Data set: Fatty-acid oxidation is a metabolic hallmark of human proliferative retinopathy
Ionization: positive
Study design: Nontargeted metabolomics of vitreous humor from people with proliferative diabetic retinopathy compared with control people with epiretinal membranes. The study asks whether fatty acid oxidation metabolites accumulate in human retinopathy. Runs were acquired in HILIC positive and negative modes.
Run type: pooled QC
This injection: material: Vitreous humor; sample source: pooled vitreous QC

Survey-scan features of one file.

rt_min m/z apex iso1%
2.45 203.139 2.4e5 -
2.45 156.138 2.4e5 -
2.45 278.248 2.4e5 -
2.45 438.379 2.2e5 -
2.45 350.305 2.1e5 -
2.45 172.170 2.1e5 -
2.45 426.358 2.1e5 -
2.45 301.165 2.1e5 -
2.45 419.220 2.0e5 -
2.45 327.217 2.0e5 -
2.45 418.317 2.0e5 -
2.45 169.122 2.0e5 -
2.45 370.332 1.9e5 -
2.45 225.112 1.7e5 -
2.45 452.374 1.6e5 -
2.45 310.238 1.6e5 -
2.45 237.185 1.6e5 -
2.45 343.332 1.5e5 -
2.45 292.227 1.5e5 -
2.45 284.222 1.5e5 -
2.45 447.311 1.4e5 -
2.45 167.143 1.4e5 -
2.45 113.096 1.3e5 -
2.45 261.133 1.3e5 -
2.45 185.117 1.3e5 -
2.45 183.174 1.2e5 -
2.45 225.196 1.2e5 -
2.45 452.395 1.2e5 -
2.45 368.316 1.2e5 -
2.45 207.102 1.2e5 -
2.45 381.225 1.1e5 -
2.45 237.149 1.1e5 -
2.45 203.180 1.1e5 -
2.45 295.227 1.1e5 -
2.45 223.170 1.0e5 -
2.45 339.217 9.8e4 -
2.45 437.230 9.8e4 -
2.45 293.211 9.6e4 -
2.45 366.301 9.2e4 -
2.45 325.201 9.0e4 -
2.45 249.149 9.0e4 -
2.45 186.185 8.7e4 -
2.46 208.170 9.9e5 -
2.46 180.175 5.9e5 -
2.46 147.117 5.1e5 13
2.46 294.243 4.0e5 -
2.46 289.249 3.9e5 -
2.46 209.154 3.7e5 -
2.46 123.117 3.4e5 -
2.46 227.164 3.3e5 -
2.46 195.138 3.3e5 -
2.46 305.211 3.2e5 -
2.46 163.148 3.1e5 -
2.46 197.154 2.7e5 -
2.46 245.175 2.7e5 -
2.46 181.159 2.3e5 -
2.46 309.206 2.2e5 -
2.46 210.185 2.0e5 -
2.46 251.164 2.0e5 -
2.46 300.290 1.9e5 -
2.46 437.374 1.8e5 -
2.46 173.133 1.8e5 -
2.46 404.301 1.7e5 -
2.46 266.173 1.7e5 -
2.46 191.143 1.6e5 -
2.46 266.212 1.6e5 -
2.46 227.178 1.6e5 -
2.46 182.154 1.6e5 -
2.46 161.132 1.6e5 -
2.46 105.070 1.5e5 -
2.46 419.184 1.5e5 -
2.46 93.070 1.4e5 -
2.46 177.127 1.3e5 -
2.46 267.159 1.3e5 -
2.46 138.128 1.2e5 -
2.46 276.232 1.1e5 -
2.46 251.146 1.1e5 -
2.46 312.253 1.1e5 -
2.46 299.139 9.7e4 -
2.46 405.285 9.6e4 -
2.46 159.117 8.9e4 -
2.47 206.066 3.6e5 -
2.47 301.118 2.0e5 -
2.47 137.133 1.6e5 -
2.47 376.270 1.4e5 -
2.47 369.264 1.3e5 -
2.47 225.149 1.2e5 -
2.47 183.138 9.0e5 10
2.47 165.128 5.1e5 -
2.47 85.065 2.9e5 -
2.47 345.227 2.6e5 -
2.47 188.055 1.6e5 -
2.47 250.056 1.6e5 -
2.47 194.154 1.4e5 -
2.47 116.107 1.3e5 -
2.47 201.148 1.2e5 -
2.47 300.217 1.2e5 -
2.47 156.040 1.2e5 -
2.47 231.072 1.1e5 -
2.47 80.049 1.1e5 -
